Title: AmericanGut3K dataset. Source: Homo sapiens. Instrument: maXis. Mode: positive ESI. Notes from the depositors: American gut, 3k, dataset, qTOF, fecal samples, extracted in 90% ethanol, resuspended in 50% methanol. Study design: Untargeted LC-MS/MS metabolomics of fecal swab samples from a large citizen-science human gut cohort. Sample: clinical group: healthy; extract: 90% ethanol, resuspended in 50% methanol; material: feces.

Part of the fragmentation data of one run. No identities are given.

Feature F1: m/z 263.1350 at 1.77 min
261.1302 (10000) | 263.1350 (2603)

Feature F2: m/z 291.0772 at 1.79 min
115.0089 (634) | 115.9850 (585) | 143.0046 (415) | 144.9930 (683) | 156.9637 (488)
158.9745 (805) | 159.0292 (561) | 160.9890 (610) | 163.0971 (903) | 180.1720 (634)
180.9474 (683) | 189.0427 (1586) | 189.0885 (561) | 200.9653 (659) | 203.0671 (512)
205.0230 (1561) | 207.0506 (512) | 209.9885 (464) | 221.0629 (439) | 226.9530 (488)
227.7615 (878) | 228.8457 (439) | 231.0807 (415) | 245.9658 (488) | 247.1035 (927)
248.0315 (854) | 249.0476 (756) | 249.1810 (536) | 253.9857 (415) | 257.9594 (585)
265.0920 (829) | 269.1150 (634) | 275.0456 (756) | 289.0885 (10000) | 289.1437 (464)
291.0814 (7949)

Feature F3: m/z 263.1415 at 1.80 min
261.1302 (10000)

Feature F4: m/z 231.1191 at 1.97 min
98.0861 (618) | 124.0154 (706) | 178.9235 (794) | 183.1689 (529) | 184.0712 (1206)
194.9348 (529) | 225.0260 (853) | 231.1177 (10000)

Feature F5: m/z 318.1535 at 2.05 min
123.0423 (452) | 143.8816 (593) | 159.0628 (593) | 175.0957 (678) | 176.0792 (537)
201.0813 (876) | 205.0455 (593) | 218.0436 (819) | 218.1022 (565) | 222.0070 (593)
223.1267 (678) | 225.8800 (649) | 226.9746 (763) | 257.1338 (649) | 270.0941 (819)
275.9501 (791) | 277.8576 (565) | 285.9092 (819) | 292.0803 (904) | 303.1434 (791)
316.1583 (876) | 316.2082 (593) | 318.1537 (10000)

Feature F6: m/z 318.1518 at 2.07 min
115.0502 (1122) | 146.9766 (1317) | 186.8347 (1464) | 199.0374 (1122) | 200.8165 (1024)
201.1211 (1610) | 204.8997 (975) | 212.0605 (1219) | 216.1214 (2292) | 220.1215 (2000)
223.1211 (3416) | 235.0455 (878) | 238.9999 (1024) | 250.0379 (1219) | 260.0798 (829)
261.1213 (1171) | 274.8850 (1268) | 275.0967 (1415) | 276.9595 (1122) | 277.9506 (1415)
291.0903 (1219) | 295.8776 (829) | 316.0894 (1415) | 316.1995 (2244) | 318.1560 (10000)

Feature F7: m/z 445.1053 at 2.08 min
89.0573 (937) | 101.0567 (688) | 147.0740 (717) | 167.0556 (688) | 174.0700 (964)
177.1078 (661) | 189.0427 (3086) | 197.1022 (1102) | 207.0517 (771) | 221.9873 (744)
233.0704 (1074) | 237.1262 (688) | 251.0799 (1433) | 252.9579 (1185) | 277.0872 (799)
278.0955 (661) | 283.1836 (1295) | 305.0354 (717) | 313.0799 (909) | 321.1184 (1322)
339.9147 (854) | 346.7320 (606) | 349.1771 (854) | 350.1765 (937) | 357.1722 (854)
363.1819 (881) | 363.7316 (1047) | 365.1465 (3857) | 366.1465 (826) | 367.1488 (634)
379.0599 (634) | 415.1998 (634) | 425.1104 (799) | 443.1585 (1736) | 443.3187 (854)
445.1077 (10000)

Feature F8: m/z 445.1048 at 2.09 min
101.0870 (381) | 101.9568 (410) | 116.0701 (395) | 133.0832 (527) | 145.0195 (366)
193.0419 (366) | 207.0547 (381) | 227.0716 (410) | 233.0698 (1566) | 247.1069 (337)
251.0769 (278) | 273.1571 (351) | 278.0768 (410) | 278.0989 (366) | 283.1788 (351)
299.0182 (351) | 303.1478 (307) | 304.1134 (293) | 307.7759 (468) | 313.8972 (454)
316.1485 (307) | 321.1227 (922) | 349.1810 (2869) | 350.1820 (337) | 365.1501 (2678)
366.1486 (571) | 367.0129 (307) | 369.9492 (395) | 371.1970 (337) | 378.9342 (322)
379.1872 (351) | 401.4914 (307) | 413.1485 (351) | 439.8118 (395) | 443.1589 (3279)
445.1035 (10000)

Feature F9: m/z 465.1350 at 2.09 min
133.0877 (564) | 158.9778 (809) | 215.0910 (466) | 221.0792 (1030) | 223.8996 (392)
224.9965 (588) | 234.9992 (515) | 239.0874 (490) | 239.1378 (686) | 243.1165 (784)
247.8307 (735) | 253.0065 (466) | 255.0346 (441) | 256.0787 (392) | 259.0719 (564)
269.9064 (515) | 281.0864 (564) | 283.1219 (1226) | 303.0211 (858) | 305.1554 (907)
314.9611 (858) | 316.0913 (883) | 336.1382 (858) | 365.1433 (441) | 369.1192 (539)
369.9110 (735) | 385.1561 (539) | 396.1124 (392) | 444.9817 (417) | 465.1371 (10000)

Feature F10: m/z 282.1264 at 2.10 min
89.0583 (10000) | 133.0844 (6548) | 177.1117 (3103) | 195.1219 (556) | 239.1486 (1054)
251.0845 (470) | 282.1280 (443)

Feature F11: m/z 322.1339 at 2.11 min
319.1221 (509) | 320.1392 (10000)

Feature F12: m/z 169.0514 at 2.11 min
84.9585 (1121) | 90.9449 (516) | 111.9865 (493) | 117.0342 (1166) | 126.0411 (1793)
130.0427 (673) | 132.9583 (628) | 134.9809 (493) | 139.0485 (1300) | 145.0121 (673)
146.0404 (718) | 160.0544 (605) | 169.0510 (10000)

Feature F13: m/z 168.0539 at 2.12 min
84.9574 (407) | 98.9714 (180) | 105.0383 (274) | 111.0452 (147) | 112.9268 (200)
112.9511 (134) | 113.0361 (174) | 116.9606 (140) | 121.0836 (154) | 125.0306 (214)
125.9860 (301) | 126.0412 (214) | 127.0714 (120) | 130.0448 (240) | 134.0288 (240)
135.9441 (160) | 139.0519 (1096) | 143.9921 (287) | 145.0201 (180) | 146.0422 (107)
147.0392 (180) | 149.0694 (134) | 150.0154 (207) | 160.9873 (134) | 163.0318 (140)
168.0538 (10000)

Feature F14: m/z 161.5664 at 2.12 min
82.0175 (443) | 91.0211 (456) | 100.9902 (591) | 108.0299 (403) | 113.0365 (886)
115.9532 (416) | 117.0375 (1007) | 117.0695 (778) | 122.0399 (497) | 125.9919 (416)
126.0429 (3035) | 129.0564 (551) | 139.0518 (10000) | 145.0170 (3074) | 148.0562 (1316)
149.0006 (524)

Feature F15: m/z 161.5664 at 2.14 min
82.0158 (842) | 91.0226 (947) | 100.9876 (684) | 103.0241 (842) | 104.0303 (1026)
116.9776 (790) | 117.0203 (447) | 117.0371 (921) | 118.9975 (553) | 124.9954 (605)
125.0386 (947) | 126.0425 (5133) | 127.0435 (921) | 135.0502 (1658) | 139.0074 (763)
139.0527 (10000) | 140.0503 (658) | 143.0017 (605) | 145.0135 (1606) | 148.0585 (4263)
157.0124 (579)

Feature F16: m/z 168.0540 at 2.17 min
84.9573 (1968) | 102.9681 (522) | 108.0343 (432) | 113.0361 (477) | 125.9844 (403)
126.0448 (775) | 139.0526 (5054) | 143.9979 (253) | 146.0231 (477) | 146.0421 (1714)
147.0332 (313) | 148.0558 (492) | 149.9620 (388) | 159.0301 (373) | 163.0273 (566)
168.0527 (10000)

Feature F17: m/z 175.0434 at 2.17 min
99.0777 (649) | 112.9867 (486) | 146.0439 (1027) | 151.9404 (784) | 155.0479 (1135)
157.0868 (676) | 175.0429 (10000)

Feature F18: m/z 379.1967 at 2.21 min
134.0556 (621) | 144.0841 (887) | 174.8947 (710) | 180.0916 (621) | 214.9556 (710)
225.0591 (562) | 226.1188 (858) | 229.9471 (799) | 251.0494 (917) | 251.0833 (651)
257.8404 (887) | 276.0817 (1361) | 276.8217 (503) | 294.8666 (473) | 297.0828 (1154)
297.1366 (1065) | 302.1498 (562) | 313.2062 (503) | 321.2459 (887) | 324.9764 (947)
331.2060 (533) | 337.9890 (533) | 355.1991 (1124) | 362.2476 (592) | 377.1340 (1953)
377.1622 (1598) | 379.1931 (10000)

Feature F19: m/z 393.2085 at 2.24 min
133.9654 (818) | 166.0604 (789) | 174.0216 (1024) | 188.0342 (994) | 190.9081 (818)
252.0579 (614) | 255.0487 (673) | 267.2643 (497) | 271.1913 (673) | 280.0143 (555)
297.9835 (1228) | 306.0199 (936) | 328.0017 (906) | 348.0257 (936) | 348.1573 (614)
351.0443 (789) | 377.3882 (731) | 378.0951 (731) | 393.2050 (10000)

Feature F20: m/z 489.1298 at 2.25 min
115.9622 (450) | 146.0262 (713) | 163.0273 (488) | 167.0175 (375) | 189.0436 (600)
207.0510 (1069) | 226.0276 (432) | 233.0679 (3376) | 251.0815 (676) | 259.0931 (488)
277.0972 (957) | 288.9033 (432) | 289.0848 (375) | 290.1534 (600) | 299.7950 (600)
310.1387 (413) | 321.1225 (1464) | 327.1990 (694) | 347.8765 (413) | 350.8963 (751)
353.0848 (507) | 356.9167 (507) | 359.0652 (432) | 365.1435 (938) | 366.1570 (413)
385.1153 (694) | 393.2114 (2983) | 394.2274 (769) | 409.1770 (3228) | 410.1903 (563)
417.9842 (582) | 461.2910 (582) | 469.1832 (525) | 486.1913 (432) | 487.1842 (4373)
489.1299 (10000)

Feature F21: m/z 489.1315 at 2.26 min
125.0828 (336) | 129.0351 (384) | 145.0150 (504) | 163.0303 (456) | 189.0444 (1440)
230.8777 (384) | 233.0688 (2089) | 234.0732 (492) | 251.0834 (1021) | 277.0934 (888)
278.0948 (432) | 293.7301 (384) | 297.1239 (312) | 305.0965 (372) | 347.1650 (384)
351.1966 (408) | 353.7278 (348) | 362.0372 (312) | 365.1570 (696) | 388.9178 (348)
393.1719 (396) | 393.2114 (6123) | 394.2221 (744) | 395.2237 (492) | 400.6628 (396)
407.1817 (432) | 409.1738 (2101) | 410.1858 (672) | 412.8609 (384) | 423.2184 (876)
444.0880 (444) | 465.0101 (384) | 471.2644 (312) | 487.0815 (384) | 487.1793 (3254)
489.1337 (10000)

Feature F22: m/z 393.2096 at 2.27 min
89.0602 (674) | 112.0873 (955) | 168.0744 (731) | 173.8559 (815) | 200.0669 (562)
214.0115 (646) | 228.8981 (1068) | 243.1353 (590) | 253.0367 (815) | 255.0605 (674)
266.9267 (759) | 269.1022 (871) | 271.1481 (1011) | 281.0672 (759) | 304.1133 (759)
311.1629 (703) | 347.1702 (562) | 350.8751 (646) | 350.9722 (562) | 359.8929 (674)
379.1819 (646) | 391.2083 (1714) | 393.2113 (10000)

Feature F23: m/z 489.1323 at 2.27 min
127.1136 (330) | 143.0048 (291) | 163.0355 (367) | 181.0542 (304) | 189.0430 (1154)
204.1515 (418) | 215.0647 (406) | 233.0682 (2053) | 251.0787 (596) | 256.1891 (431)
259.0793 (355) | 277.0916 (1445) | 283.2157 (367) | 321.1204 (1128) | 328.1390 (355)
347.1333 (317) | 347.2380 (367) | 365.1487 (1432) | 381.0494 (330) | 388.0956 (291)
393.2074 (4563) | 394.2113 (938) | 395.2136 (317) | 396.2143 (355) | 405.7717 (393)
407.1901 (735) | 408.0243 (659) | 409.1740 (3879) | 410.1870 (291) | 419.1549 (367)
424.2328 (380) | 428.1430 (431) | 431.9691 (393) | 469.1697 (418) | 487.1667 (456)
489.1331 (10000)

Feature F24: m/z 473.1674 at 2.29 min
128.0688 (596) | 167.0128 (689) | 171.1033 (670) | 218.0106 (428) | 274.9095 (410)
308.0654 (596) | 308.9270 (484) | 320.1021 (652) | 363.0397 (522) | 368.0957 (410)
375.0977 (522) | 378.9720 (428) | 391.7167 (522) | 393.2091 (10000) | 394.2134 (3501)
395.2138 (1825) | 414.0324 (633) | 415.9304 (410) | 424.1215 (503)

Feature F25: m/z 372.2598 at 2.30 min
89.0582 (1437) | 109.1020 (563) | 132.9386 (789) | 133.0849 (1577) | 162.0405 (704)
175.0542 (620) | 177.1140 (1183) | 187.0350 (817) | 206.1149 (817) | 207.0692 (479)
214.9133 (479) | 236.9282 (986) | 248.9158 (817) | 252.8365 (901) | 257.0846 (873)
265.0497 (535) | 281.0965 (535) | 282.9241 (676) | 292.1545 (901) | 322.8800 (873)
326.0683 (479) | 326.1336 (535) | 327.1051 (958) | 327.1633 (760) | 327.1991 (7886)
328.2016 (563) | 329.1976 (845) | 333.0479 (676) | 340.9668 (451) | 351.1604 (901)
355.9498 (451) | 370.0135 (479) | 372.2562 (10000)

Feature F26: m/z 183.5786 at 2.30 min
97.9662 (1029) | 100.9911 (458) | 113.0348 (431) | 117.0391 (625) | 126.0431 (1786)
139.0520 (2542) | 141.9585 (589) | 141.9735 (414) | 145.0172 (1346) | 148.0586 (510)
159.9695 (1346) | 161.0644 (10000) | 162.0653 (581)

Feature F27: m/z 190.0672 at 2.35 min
81.0683 (98) | 100.9886 (240) | 116.9653 (126) | 117.0372 (350) | 126.0415 (464)
129.9718 (197) | 134.0591 (213) | 139.0514 (1721) | 140.0521 (191) | 145.0163 (426)
148.0566 (464) | 155.0458 (153) | 161.0641 (2416) | 163.1849 (109) | 165.9450 (126)
168.0524 (475) | 173.9991 (159) | 187.0004 (115) | 190.0674 (10000)

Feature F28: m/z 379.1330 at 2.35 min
319.1371 (2141) | 377.1419 (10000) | 379.1314 (3704)

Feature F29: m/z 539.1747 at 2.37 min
114.9466 (88) | 125.0330 (67) | 133.0801 (62) | 142.9366 (69) | 151.0348 (62)
164.0295 (69) | 215.0524 (128) | 237.0617 (83) | 239.0859 (164) | 243.1211 (93)
250.9406 (64) | 274.9763 (76) | 277.0647 (69) | 287.1541 (97) | 340.9040 (83)
371.1629 (102) | 373.1398 (78) | 375.1972 (193) | 401.0916 (78) | 419.1588 (76)
419.2256 (1423) | 419.9681 (69) | 420.2243 (173) | 424.2200 (78) | 435.2165 (86)
437.2336 (157) | 439.2326 (143) | 441.2693 (64) | 453.2216 (81) | 455.2104 (64)
461.2442 (62) | 476.2742 (81) | 477.5791 (74) | 536.2250 (114) | 537.1754 (154)
539.1740 (10000)

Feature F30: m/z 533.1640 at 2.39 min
233.0698 (880) | 277.0942 (461) | 409.1740 (495) | 437.2348 (10000) | 438.2382 (1593)
453.2065 (727) | 533.1567 (4136)
